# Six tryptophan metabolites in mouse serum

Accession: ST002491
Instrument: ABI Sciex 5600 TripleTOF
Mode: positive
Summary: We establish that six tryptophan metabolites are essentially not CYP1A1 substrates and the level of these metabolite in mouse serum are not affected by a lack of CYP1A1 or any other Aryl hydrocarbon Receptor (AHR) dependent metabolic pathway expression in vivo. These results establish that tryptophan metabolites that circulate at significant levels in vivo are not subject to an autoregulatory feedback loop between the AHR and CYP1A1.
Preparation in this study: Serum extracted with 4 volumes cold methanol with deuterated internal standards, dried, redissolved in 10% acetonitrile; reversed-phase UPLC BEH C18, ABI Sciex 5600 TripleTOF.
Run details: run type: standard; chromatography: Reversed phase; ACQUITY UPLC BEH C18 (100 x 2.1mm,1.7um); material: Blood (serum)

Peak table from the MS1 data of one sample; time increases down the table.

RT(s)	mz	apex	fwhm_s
806	122.0951	1.3e3	18
808	69.9927	7.3e2	26
808	90.5074	4.5e2	70
811	195.1030	1.1e3	13
811	843.4548	1.1e3	18
811	410.2503	1.0e3	34
811	387.5753	6.5e2	23
813	424.7745	1.2e3	18
816	85.9409	6.4e2	16
819	434.7601	1.2e3	34
819	791.6779	1.0e3	23
821	124.9627	1.2e3	26
824	353.1613	8.9e2	23
829	817.8354	1.3e3	26
829	126.9614	8.2e2	31
831	309.1281	9.0e2	18
831	226.1774	8.8e2	16
834	921.2542	1.1e3	13
834	850.5963	1.1e3	18
837	678.4339	1.1e3	21
839	84.9946	1.1e3	13
839	99.9682	6.2e2	23
842	422.7569	1.1e3	31
844	340.1631	1.2e3	16
844	85.9403	5.4e2	8
844	78.9993	2.6e2	13
847	423.2694	1.3e3	28
847	387.8448	4.3e2	21
852	388.9412	5.8e2	21
852	387.5726	5.7e2	85
852	390.0088	4.3e2	21
852	98.0007	2.9e2	26
852	60.0441	2.8e2	36
855	338.1713	9.4e2	26
855	434.2601	7.6e2	23
855	115.9628	3.1e2	18
860	502.3290	9.8e2	23
863	340.1680	6.1e2	21
865	126.9639	1.1e3	18
865	445.7665	6.2e2	18
865	69.9938	6.1e2	34
868	319.1578	1.0e3	23
870	124.9640	1.2e3	26
883	700.5304	1.2e3	23
886	862.5010	1.3e3	18
888	338.1677	1.3e3	28
888	385.3421	8.6e2	13
891	744.5475	8.0e2	18
894	126.9585	6.6e2	41
896	850.5562	1.3e3	21
896	217.1035	6.5e2	16
896	387.8465	5.0e2	34
899	792.0657	1.0e3	16
899	363.1627	7.0e2	13
901	810.6824	1.1e3	18
901	228.1972	9.5e2	41
904	122.0958	1.1e3	210
904	756.1826	9.0e2	23
904	213.1086	8.5e2	18
904	78.9979	3.9e2	13
907	421.2598	1.2e3	16
907	828.5539	9.7e2	44
907	143.9578	7.4e2	49
907	108.0816	7.0e2	18
909	780.1111	1.2e3	23
909	480.3349	5.0e2	47
909	390.0106	4.1e2	34
912	384.2511	6.4e2	73
917	819.0656	1.1e3	21
920	757.1287	1.2e3	23
920	125.9600	7.1e2	16
922	805.0569	1.1e3	21
922	740.5184	1.0e3	26
922	726.5363	8.5e2	10
922	787.0850	7.9e2	16
922	85.9407	4.2e2	23
925	182.9633	3.3e2	39
927	825.5631	1.3e3	28
927	749.5730	7.0e2	16
930	896.0251	1.1e3	21
930	788.6796	7.9e2	21
930	848.6153	7.0e2	23
932	339.1815	1.0e3	23
932	434.7571	7.1e2	31
932	84.9941	6.6e2	101
932	390.7707	4.9e2	21
935	806.0563	1.3e3	18
935	886.4890	1.2e3	36
938	847.5337	1.1e3	23
938	871.8689	7.3e2	23
938	457.7089	7.0e2	31
938	810.6744	6.8e2	16
940	771.6075	1.1e3	57
940	790.0338	7.1e2	28
943	823.5324	6.1e2	18
943	226.1766	3.2e2	16
945	908.4937	1.2e3	21
945	825.0655	9.9e2	23
945	820.0709	8.6e2	28
945	436.7746	6.7e2	10
945	884.5021	6.1e2	18
948	363.1589	1.3e3	23
948	397.3347	9.5e2	34
951	338.1665	5.9e2	16
951	85.9414	3.7e2	23
953	838.0485	1.2e3	26
953	875.5827	7.1e2	18
956	851.5550	8.5e2	16
956	873.5417	7.8e2	21
961	836.5489	1.2e3	39
961	433.2536	8.9e2	26
961	807.0489	8.3e2	23
961	726.5399	8.2e2	26
964	782.6422	1.0e3	16
964	855.5638	1.0e3	28
964	126.9615	9.1e2	62
964	228.1955	7.0e2	65
964	406.7456	6.2e2	18
966	896.0604	1.2e3	16
966	897.0980	1.1e3	10
969	433.2598	1.2e3	54
969	601.5184	1.2e3	23
969	184.0726	1.0e3	16
969	424.2650	9.4e2	18
969	852.6001	8.1e2	23
971	421.2513	1.0e3	10
971	98.9608	7.8e2	36
971	480.3337	4.3e2	23
974	785.1118	9.4e2	28
974	243.8820	8.2e2	21
976	829.5584	6.8e2	13
979	384.3223	1.2e3	10
979	664.4486	8.1e2	31
982	781.5896	1.0e3	23
982	829.5779	7.3e2	21
982	60.0441	5.2e2	80
984	818.0637	1.2e3	44
984	821.0663	1.0e3	23
984	824.6039	9.0e2	23
984	914.5141	8.4e2	26
984	404.7865	6.2e2	36
984	458.7112	4.5e2	26
987	632.2675	1.1e3	16
989	678.4645	1.1e3	16
989	411.2566	9.4e2	28
992	424.7708	1.2e3	26
992	115.9629	5.4e2	16
995	850.5521	1.1e3	13
995	907.5681	9.8e2	16
997	882.4935	1.2e3	21
997	353.1586	9.3e2	44
997	853.6045	4.9e2	18
1000	837.0504	7.5e2	26
1000	435.2593	6.9e2	36
1002	812.0358	1.3e3	26
1002	788.0354	1.1e3	31
1002	423.7658	1.0e3	54
1005	432.2642	9.4e2	26
1005	406.8441	7.8e2	18
1008	821.6263	1.2e3	16
1008	341.1773	1.2e3	73
1008	893.9272	1.2e3	34
1008	859.6062	1.1e3	10
1008	862.6223	1.0e3	28
1008	422.3819	9.7e2	21
1008	488.3614	8.7e2	26
1008	126.9603	8.1e2	124
1008	846.6116	7.3e2	31
1010	852.5928	1.3e3	31
1010	872.5611	1.1e3	16
1013	445.7631	1.1e3	23
1013	786.6831	1.0e3	26
1013	531.3880	1.0e3	21
1013	848.5431	9.2e2	13
1013	526.4326	8.4e2	21
1015	400.3125	1.2e3	16
1015	338.3392	1.2e3	13
1015	394.3556	1.0e3	18
1015	420.2555	9.5e2	34
1015	855.0311	6.5e2	16
1015	803.0543	6.0e2	18
1018	319.1594	1.3e3	16
1018	397.8340	1.1e3	41
1018	821.0754	1.1e3	10
1018	483.4062	7.9e2	16
1018	466.4092	7.0e2	28
1018	371.3156	4.4e2	23
1021	784.6433	1.2e3	34
1021	790.5379	1.2e3	21
1021	860.5541	8.3e2	26
1023	828.0554	1.1e3	34
1023	815.6124	1.1e3	49
1023	68.0113	9.9e2	106
1023	805.0614	9.2e2	39
1023	872.5466	8.8e2	18
1023	852.5538	5.8e2	21
1026	809.0307	1.1e3	47
1026	423.7608	8.3e2	60
1026	421.2413	7.1e2	28
1026	908.5690	5.6e2	39
